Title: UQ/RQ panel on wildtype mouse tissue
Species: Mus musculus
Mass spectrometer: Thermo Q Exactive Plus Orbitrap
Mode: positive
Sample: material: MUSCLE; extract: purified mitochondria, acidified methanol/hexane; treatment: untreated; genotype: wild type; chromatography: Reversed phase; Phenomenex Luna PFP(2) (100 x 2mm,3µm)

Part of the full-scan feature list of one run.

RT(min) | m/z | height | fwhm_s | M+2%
4.55 | 755.632 | 4.7e4 | 8 | -
4.56 | 768.575 | 3.7e5 | 2 | -
4.56 | 787.611 | 1.3e5 | 9 | -
4.56 | 940.813 | 6.1e4 | 2 | -
4.56 | 666.606 | 6.0e4 | 9 | -
4.58 | 679.450 | 8.5e5 | 3 | -
4.58 | 696.476 | 7.5e5 | 3 | -
4.58 | 724.508 | 5.9e5 | 3 | -
4.58 | 623.388 | 4.2e5 | 4 | -
4.58 | 621.409 | 3.1e5 | 4 | -
4.58 | 661.435 | 2.4e5 | 3 | -
4.58 | 701.425 | 1.6e5 | 2 | -
4.58 | 678.472 | 1.4e5 | 9 | -
4.58 | 638.438 | 1.1e5 | 4 | -
4.58 | 628.489 | 1.0e5 | 6 | -
4.58 | 706.624 | 8.0e4 | 8 | -
4.58 | 866.730 | 6.4e4 | 9 | -
4.58 | 600.457 | 5.6e4 | 4 | -
4.58 | 707.510 | 5.0e4 | 5 | -
4.59 | 638.434 | 1.1e5 | 5 | -
4.59 | 604.547 | 1.0e5 | 6 | -
4.59 | 791.554 | 7.6e4 | 7 | -
4.59 | 764.675 | 7.4e4 | 9 | -
4.59 | 746.553 | 6.6e4 | 3 | -
4.60 | 647.460 | 6.3e6 | 2 | 11
4.60 | 692.517 | 9.5e5 | 2 | -
4.60 | 669.439 | 2.7e5 | 2 | -
4.60 | 961.800 | 1.7e5 | 4 | -
4.60 | 734.522 | 1.3e5 | 3 | -
4.60 | 939.835 | 1.2e5 | 6 | -
4.60 | 908.751 | 6.1e4 | 6 | -
4.61 | 812.624 | 1.6e5 | 2 | -
4.61 | 960.777 | 1.3e5 | 4 | -
4.61 | 611.458 | 1.2e5 | 4 | -
4.61 | 817.587 | 9.1e4 | 3 | -
4.61 | 688.605 | 5.1e4 | 5 | -
4.62 | 741.460 | 2.2e5 | 2 | -
4.62 | 603.534 | 1.3e5 | 4 | -
4.62 | 769.481 | 1.2e5 | 2 | -
4.62 | 768.469 | 9.3e4 | 4 | -
4.62 | 624.605 | 5.6e4 | 3 | -
4.62 | 650.613 | 4.9e4 | 4 | -
4.62 | 897.731 | 4.8e4 | 6 | -
4.62 | 868.728 | 4.7e4 | 5 | -
4.63 | 822.715 | 7.4e4 | 4 | -
4.63 | 714.589 | 6.7e4 | 4 | -
4.64 | 916.748 | 1.4e5 | 3 | -
4.64 | 850.674 | 1.0e5 | 8 | -
4.64 | 720.640 | 8.0e4 | 3 | -
4.64 | 642.508 | 7.2e4 | 3 | -
4.65 | 778.688 | 8.6e4 | 6 | -
4.65 | 861.624 | 7.8e4 | 3 | 86
4.65 | 934.738 | 6.0e4 | 4 | -
4.66 | 618.569 | 1.3e5 | 5 | -
4.66 | 689.506 | 8.6e4 | 3 | -
4.66 | 924.270 | 8.1e4 | 3 | -
4.66 | 921.733 | 7.1e4 | 4 | -
4.66 | 644.590 | 4.7e4 | 4 | -
4.67 | 623.386 | 4.8e5 | 4 | 13
4.67 | 625.477 | 2.4e5 | 4 | -
4.67 | 794.607 | 1.1e5 | 5 | -
4.67 | 872.719 | 9.0e4 | 2 | -
4.67 | 773.436 | 8.5e4 | 14 | -
4.67 | 977.770 | 7.3e4 | 9 | -
4.67 | 676.610 | 7.2e4 | 4 | -
4.68 | 774.558 | 9.8e4 | 8 | -
4.68 | 850.383 | 5.6e4 | 6 | -
4.69 | 796.372 | 1.3e5 | 6 | -
4.69 | 662.955 | 7.2e4 | 5 | -
4.70 | 663.454 | 1.9e8 | 3 | 11
4.70 | 680.479 | 4.6e7 | 5 | 12
4.70 | 708.510 | 1.5e7 | 7 | 12
4.70 | 685.434 | 9.6e6 | 4 | 11
4.70 | 736.542 | 8.0e6 | 5 | 14
4.70 | 607.391 | 6.9e6 | 3 | 9
4.70 | 726.461 | 2.0e6 | 4 | 12
4.70 | 750.521 | 1.4e6 | 8 | 22
4.70 | 663.220 | 1.3e6 | 3 | -
4.70 | 792.602 | 9.3e5 | 5 | -
4.70 | 762.556 | 7.4e5 | 8 | -
4.70 | 731.490 | 7.1e5 | 9 | -
4.70 | 732.940 | 6.4e5 | 3 | -
4.70 | 663.756 | 4.3e5 | 4 | -
4.70 | 836.570 | 4.2e5 | 6 | 21
4.70 | 663.152 | 4.1e5 | 3 | -
4.70 | 807.405 | 3.9e5 | 5 | -
4.70 | 764.567 | 3.4e5 | 5 | -
4.70 | 975.769 | 2.9e5 | 8 | -
4.70 | 680.235 | 2.6e5 | 5 | -
4.70 | 797.379 | 2.5e5 | 5 | -
4.70 | 663.088 | 2.3e5 | 3 | -
4.70 | 691.910 | 2.0e5 | 2 | -
4.70 | 752.949 | 1.5e5 | 3 | -
4.70 | 663.888 | 1.5e5 | 4 | -
4.70 | 810.681 | 1.4e5 | 3 | -
4.70 | 906.711 | 1.4e5 | 11 | -
4.70 | 706.499 | 1.3e5 | 11 | -
4.70 | 681.287 | 1.2e5 | 4 | -
4.70 | 775.556 | 1.2e5 | 9 | -
4.70 | 713.433 | 1.2e5 | 3 | -
4.70 | 662.894 | 1.1e5 | 3 | -
4.70 | 766.377 | 1.1e5 | 6 | -
4.70 | 692.922 | 9.9e4 | 3 | -
4.70 | 708.766 | 8.6e4 | 7 | -
4.70 | 753.440 | 6.6e4 | 3 | -
4.70 | 948.749 | 6.2e4 | 8 | -
4.70 | 606.384 | 5.8e4 | 5 | -
4.70 | 670.411 | 5.3e4 | 5 | -
4.71 | 701.408 | 6.8e6 | 4 | 19
4.71 | 663.688 | 1.1e6 | 4 | -
4.71 | 704.402 | 3.8e5 | 5 | -
4.71 | 722.516 | 2.7e5 | 14 | -
4.71 | 806.407 | 2.5e5 | 5 | -
4.71 | 680.724 | 2.4e5 | 5 | -
4.71 | 663.822 | 2.1e5 | 3 | -
4.71 | 798.367 | 1.7e5 | 6 | -
4.71 | 819.592 | 1.5e5 | 4 | -
4.71 | 753.953 | 1.2e5 | 3 | -
4.71 | 691.421 | 1.2e5 | 3 | -
4.71 | 663.955 | 1.1e5 | 5 | -
4.71 | 721.503 | 9.4e4 | 9 | -
4.71 | 681.677 | 8.8e4 | 6 | -
4.71 | 702.533 | 7.4e4 | 6 | -
4.71 | 817.461 | 6.7e4 | 8 | -
4.71 | 810.364 | 5.7e4 | 5 | -
4.72 | 812.697 | 3.6e5 | 3 | -
4.72 | 814.634 | 1.6e5 | 3 | -
4.72 | 892.692 | 1.3e5 | 6 | -
4.72 | 613.611 | 5.9e4 | 6 | -
4.73 | 828.695 | 1.3e5 | 10 | -
4.73 | 811.348 | 7.4e4 | 6 | -
4.74 | 907.710 | 7.0e4 | 14 | -
4.74 | 734.649 | 7.0e4 | 7 | -
4.74 | 841.510 | 5.3e4 | 8 | -
4.75 | 732.494 | 3.3e5 | 4 | -
4.75 | 833.595 | 1.9e5 | 9 | -
4.75 | 647.459 | 1.6e5 | 2 | -
4.75 | 632.575 | 1.5e5 | 4 | -
4.75 | 861.625 | 9.4e4 | 4 | -
4.75 | 920.727 | 7.3e4 | 15 | -
4.75 | 611.459 | 5.8e4 | 4 | -
4.75 | 858.665 | 5.4e4 | 2 | -
4.76 | 613.473 | 1.6e5 | 4 | 19
4.76 | 600.556 | 7.7e4 | 4 | -
4.76 | 658.612 | 6.7e4 | 3 | -
4.76 | 862.613 | 5.6e4 | 5 | -
4.76 | 788.610 | 5.5e4 | 4 | -
4.76 | 787.610 | 5.4e4 | 6 | -
4.76 | 600.471 | 4.7e4 | 306 | -
4.77 | 690.627 | 1.2e5 | 4 | -
4.77 | 756.638 | 1.2e5 | 5 | -
4.77 | 639.490 | 5.8e4 | 4 | -
4.78 | 761.583 | 1.3e5 | 5 | -
4.78 | 834.704 | 9.3e4 | 6 | -
4.78 | 784.668 | 8.0e4 | 4 | -
4.78 | 921.737 | 7.0e4 | 8 | -
4.78 | 722.654 | 5.0e4 | 6 | -
4.79 | 625.477 | 2.3e5 | 4 | -
4.79 | 828.677 | 9.4e4 | 4 | -
4.79 | 841.685 | 5.9e4 | 5 | -
4.79 | 630.491 | 5.7e4 | 3 | -
4.79 | 771.655 | 5.2e4 | 5 | -
4.79 | 635.452 | 5.0e4 | 5 | -
4.79 | 754.636 | 5.0e4 | 6 | -
4.79 | 911.725 | 4.9e4 | 7 | -
4.79 | 642.504 | 4.8e4 | 16 | -
4.79 | 962.794 | 4.7e4 | 5 | -
4.80 | 748.679 | 1.1e5 | 5 | -
4.80 | 941.743 | 6.6e4 | 5 | 60
4.80 | 658.500 | 6.3e4 | 4 | -
4.80 | 786.607 | 5.8e4 | 3 | -
4.80 | 624.606 | 5.7e4 | 9 | -
4.80 | 843.688 | 5.5e4 | 12 | -
4.80 | 919.719 | 5.2e4 | 11 | -
4.80 | 915.723 | 4.8e4 | 4 | -
4.81 | 677.470 | 2.1e5 | 4 | 31
4.81 | 694.494 | 1.5e5 | 4 | -
4.81 | 628.603 | 1.0e5 | 4 | -
4.81 | 668.611 | 5.6e4 | 2 | -
4.81 | 896.725 | 5.1e4 | 7 | -
4.82 | 705.502 | 1.0e5 | 4 | -
4.82 | 703.535 | 7.6e4 | 4 | -
4.82 | 621.431 | 5.4e4 | 10 | -
4.83 | 627.490 | 3.5e5 | 3 | 17
4.83 | 646.607 | 2.8e5 | 4 | 16
4.83 | 700.553 | 1.2e5 | 2 | -
4.83 | 744.598 | 8.3e4 | 4 | -
4.83 | 615.580 | 8.2e4 | 27 | -
4.83 | 644.497 | 7.2e4 | 49 | -
4.83 | 848.744 | 6.0e4 | 5 | -
4.83 | 672.517 | 6.0e4 | 12 | -
4.83 | 716.549 | 4.7e4 | 7 | -
4.84 | 653.507 | 1.5e5 | 4 | 13
4.84 | 614.575 | 8.5e4 | 4 | -
4.84 | 860.685 | 5.4e4 | 5 | -
4.84 | 631.569 | 5.0e4 | 7 | -
4.84 | 717.549 | 4.8e4 | 10 | -
4.84 | 739.654 | 4.7e4 | 6 | -
4.85 | 842.677 | 7.9e4 | 9 | -
4.85 | 743.590 | 7.0e4 | 4 | -
4.86 | 764.653 | 1.7e5 | 4 | 24
4.86 | 790.659 | 1.6e5 | 4 | -
4.86 | 738.530 | 1.4e5 | 4 | -
4.86 | 795.607 | 1.4e5 | 3 | -
4.86 | 769.590 | 1.3e5 | 4 | -
4.86 | 704.642 | 1.2e5 | 5 | -
4.86 | 634.454 | 7.9e4 | 298 | -
4.86 | 906.712 | 5.6e4 | 4 | -
4.86 | 847.620 | 5.6e4 | 6 | -
4.86 | 892.691 | 4.9e4 | 4 | -
4.87 | 865.631 | 4.7e4 | 6 | -
4.88 | 802.426 | 9.5e4 | 4 | 26
4.88 | 801.427 | 8.7e4 | 3 | -
4.88 | 762.684 | 5.1e4 | 6 | -
4.89 | 789.614 | 5.0e4 | 7 | -
4.92 | 998.290 | 2.1e5 | 3 | -
4.92 | 602.574 | 2.0e5 | 4 | -
4.93 | 660.615 | 1.5e5 | 5 | -
4.93 | 686.641 | 6.2e4 | 4 | -
4.95 | 608.601 | 2.3e5 | 5 | -
4.95 | 613.545 | 8.7e4 | 2 | -
4.95 | 718.660 | 4.9e4 | 4 | -
4.95 | 641.504 | 4.7e4 | 6 | -
4.95 | 912.748 | 4.7e4 | 9 | -
4.97 | 750.407 | 2.3e5 | 3 | 62
4.97 | 647.457 | 8.7e4 | 4 | -
4.97 | 753.401 | 5.6e4 | 2 | -
4.97 | 911.714 | 4.9e4 | 9 | -
4.98 | 603.522 | 3.5e5 | 17 | 16
4.98 | 730.424 | 6.6e4 | 6 | -
4.98 | 917.708 | 4.7e4 | 17 | -
4.99 | 610.185 | 5.2e6 | 4 | 44
4.99 | 613.183 | 9.1e5 | 4 | 13
4.99 | 611.630 | 2.6e5 | 14 | -
4.99 | 631.114 | 2.0e5 | 4 | 57
5.00 | 960.018 | 7.5e4 | 2 | -
5.02 | 652.636 | 1.0e5 | 15 | -
5.02 | 642.604 | 7.2e4 | 6 | -
5.03 | 727.577 | 2.5e5 | 2 | -
5.03 | 638.660 | 1.9e5 | 15 | 8
5.03 | 616.587 | 1.9e5 | 6 | -
5.03 | 771.611 | 1.6e5 | 5 | -
5.03 | 772.623 | 1.5e5 | 4 | -
5.03 | 682.478 | 8.1e4 | 6 | -
5.03 | 744.599 | 6.5e4 | 3 | -
5.03 | 820.717 | 5.7e4 | 4 | -
5.03 | 761.570 | 4.7e4 | 6 | -
5.04 | 610.627 | 6.1e5 | 14 | -
5.04 | 792.678 | 1.6e5 | 4 | -
5.04 | 740.644 | 1.6e5 | 4 | 17
5.04 | 745.596 | 1.6e5 | 6 | -
5.04 | 674.632 | 7.6e4 | 6 | -
5.04 | 655.521 | 7.3e4 | 5 | -
5.05 | 766.657 | 2.0e5 | 5 | -
5.05 | 797.631 | 1.2e5 | 6 | -
5.05 | 656.523 | 5.2e4 | 5 | -
5.06 | 648.631 | 4.9e5 | 5 | 14
5.06 | 935.723 | 5.5e4 | 12 | -
5.06 | 930.775 | 5.3e4 | 10 | -
5.06 | 894.711 | 4.9e4 | 11 | -
5.06 | 878.752 | 4.8e4 | 10 | -
5.07 | 630.620 | 3.3e5 | 5 | -
5.07 | 909.713 | 8.4e4 | 9 | -
5.07 | 682.491 | 7.6e4 | 9 | -
5.07 | 904.767 | 7.5e4 | 9 | -
5.07 | 670.616 | 6.9e4 | 4 | -
5.07 | 883.697 | 6.2e4 | 14 | -
5.07 | 884.713 | 5.1e4 | 17 | -
5.08 | 667.524 | 5.3e4 | 6 | -
5.08 | 796.655 | 4.8e4 | 7 | -
5.09 | 653.636 | 4.7e4 | 15 | -
5.10 | 770.653 | 5.6e4 | 6 | -
5.11 | 771.653 | 5.2e4 | 4 | -
5.12 | 698.563 | 1.9e5 | 3 | -
5.12 | 612.612 | 1.4e5 | 87 | -
5.12 | 622.616 | 1.3e5 | 6 | 20
5.12 | 686.431 | 1.0e5 | 39 | -
5.12 | 604.607 | 7.8e4 | 6 | -
5.12 | 743.624 | 5.8e4 | 2 | -
5.12 | 841.694 | 4.7e4 | 9 | -
5.15 | 669.537 | 6.5e4 | 5 | -
5.16 | 928.735 | 7.3e4 | 5 | 50
5.16 | 744.588 | 5.4e4 | 4 | -
5.16 | 949.945 | 5.3e4 | 2 | -
5.16 | 641.588 | 4.9e4 | 9 | -
5.17 | 869.707 | 5.6e4 | 10 | -
5.19 | 894.719 | 5.6e4 | 11 | -
5.19 | 853.736 | 5.1e4 | 8 | -
5.20 | 983.278 | 6.5e4 | 32 | -
5.20 | 824.651 | 5.5e4 | 4 | -
5.20 | 825.658 | 5.4e4 | 4 | -
5.25 | 932.798 | 5.1e4 | 10 | -
5.25 | 907.799 | 5.0e4 | 5 | -
5.26 | 970.758 | 9.8e4 | 8 | -
5.26 | 911.727 | 9.0e4 | 16 | -
5.26 | 906.783 | 8.6e4 | 10 | -
5.26 | 912.745 | 8.2e4 | 12 | -
5.26 | 937.746 | 7.1e4 | 10 | -
5.26 | 768.677 | 5.8e4 | 7 | -
5.26 | 880.769 | 5.1e4 | 12 | -
5.26 | 773.622 | 4.7e4 | 6 | -
5.27 | 944.744 | 9.5e4 | 10 | -
5.27 | 885.715 | 6.5e4 | 15 | -
5.27 | 942.757 | 5.2e4 | 7 | -
5.27 | 613.616 | 5.1e4 | 67 | -
5.27 | 644.618 | 5.0e4 | 4 | -
5.27 | 812.702 | 4.9e4 | 7 | -
5.27 | 975.713 | 4.8e4 | 8 | 45
5.27 | 943.741 | 4.7e4 | 10 | -
5.28 | 636.632 | 1.1e5 | 7 | -
5.28 | 618.621 | 6.7e4 | 6 | 24
5.28 | 918.727 | 5.6e4 | 5 | -
5.29 | 650.647 | 1.5e5 | 6 | -
5.29 | 655.602 | 9.3e4 | 6 | -
5.29 | 633.629 | 7.9e4 | 5 | 14
5.29 | 678.679 | 5.2e4 | 15 | -
5.31 | 980.279 | 1.1e5 | 33 | 84
5.35 | 684.204 | 3.3e6 | 4 | 53
5.35 | 705.132 | 1.3e5 | 4 | 56
5.35 | 639.663 | 1.0e5 | 12 | -
5.36 | 615.580 | 1.1e6 | 12 | -
5.36 | 685.426 | 1.9e5 | 6 | -
5.36 | 631.548 | 1.4e5 | 12 | -
5.37 | 896.736 | 8.7e4 | 14 | -
5.37 | 866.712 | 5.3e4 | 7 | -
5.37 | 843.709 | 5.0e4 | 15 | -
5.38 | 793.613 | 3.3e5 | 4 | -
5.38 | 794.616 | 2.8e5 | 4 | -
5.38 | 864.775 | 5.5e4 | 14 | -
5.38 | 855.752 | 4.7e4 | 12 | -
5.39 | 726.595 | 1.6e5 | 4 | -
5.39 | 617.587 | 1.0e5 | 12 | -
5.39 | 892.716 | 8.3e4 | 7 | -
5.39 | 886.745 | 7.4e4 | 17 | -
5.39 | 890.787 | 7.3e4 | 14 | -
5.39 | 917.705 | 7.0e4 | 6 | -
5.39 | 647.420 | 6.5e4 | 4 | -
5.39 | 771.660 | 6.2e4 | 6 | -
5.39 | 912.759 | 6.1e4 | 2 | -
5.39 | 887.765 | 4.8e4 | 7 | -
5.40 | 638.659 | 2.2e5 | 14 | -
5.40 | 869.720 | 1.1e5 | 14 | -
5.40 | 891.684 | 8.3e4 | 6 | -
5.42 | 628.375 | 2.3e5 | 5 | 10
5.42 | 666.696 | 6.7e4 | 10 | -
5.45 | 862.757 | 7.8e4 | 9 | -
5.45 | 968.779 | 7.4e4 | 4 | 58
5.45 | 914.791 | 5.6e4 | 9 | -
5.45 | 866.723 | 4.9e4 | 7 | -
5.46 | 916.808 | 5.0e4 | 7 | -
5.48 | 699.597 | 2.5e5 | 6 | 19
5.48 | 972.772 | 1.4e5 | 8 | -
5.48 | 721.582 | 1.1e5 | 5 | -
5.48 | 977.724 | 9.2e4 | 8 | 34
5.48 | 888.773 | 8.4e4 | 9 | -
5.49 | 685.431 | 1.7e5 | 25 | -
5.49 | 893.721 | 1.4e5 | 12 | -
5.49 | 632.644 | 9.4e4 | 7 | -
5.49 | 867.709 | 8.5e4 | 17 | -
5.49 | 897.712 | 7.5e4 | 4 | -
5.49 | 939.673 | 6.5e4 | 3 | -
5.50 | 944.766 | 2.0e5 | 5 | 48
5.50 | 918.754 | 1.8e5 | 6 | -
5.50 | 892.736 | 1.3e5 | 6 | -
5.50 | 923.724 | 7.9e4 | 6 | -
5.50 | 965.689 | 6.0e4 | 6 | 49
5.50 | 950.716 | 4.8e4 | 5 | -
5.57 | 817.607 | 1.7e5 | 5 | 21
5.58 | 812.656 | 3.4e5 | 6 | 23
5.58 | 795.629 | 3.2e5 | 5 | 18
5.58 | 925.709 | 6.6e4 | 9 | -
5.59 | 833.582 | 1.1e5 | 5 | 36
5.61 | 868.738 | 1.8e5 | 11 | -
5.61 | 899.709 | 1.2e5 | 7 | -
5.61 | 873.692 | 8.9e4 | 6 | -
5.61 | 915.669 | 7.6e4 | 4 | -
5.61 | 847.667 | 5.4e4 | 7 | -
5.61 | 874.683 | 5.1e4 | 5 | -
5.62 | 894.750 | 2.4e5 | 20 | -
5.62 | 842.718 | 1.2e5 | 8 | -
5.69 | 893.706 | 1.1e5 | 13 | -
5.69 | 919.717 | 6.5e4 | 8 | -
5.69 | 872.747 | 6.0e4 | 12 | -
5.70 | 916.821 | 5.5e4 | 9 | -
5.71 | 867.706 | 5.9e4 | 3 | -
5.71 | 892.819 | 4.7e4 | 14 | -
5.73 | 647.421 | 1.1e5 | 5 | 26
5.73 | 890.792 | 7.7e4 | 22 | -
5.73 | 610.628 | 5.0e4 | 9 | -
5.74 | 697.649 | 5.8e4 | 9 | -
5.75 | 692.695 | 9.1e4 | 7 | 22
5.78 | 615.585 | 6.8e4 | 39 | -
5.78 | 864.778 | 5.1e4 | 22 | -
5.80 | 895.746 | 1.9e5 | 21 | -
5.84 | 946.787 | 2.8e5 | 6 | 50
5.85 | 967.711 | 1.2e5 | 5 | 43
5.85 | 951.740 | 1.0e5 | 6 | 62
5.87 | 920.771 | 4.3e5 | 8 | -
5.87 | 941.696 | 2.0e5 | 6 | -
5.87 | 925.725 | 1.8e5 | 8 | -
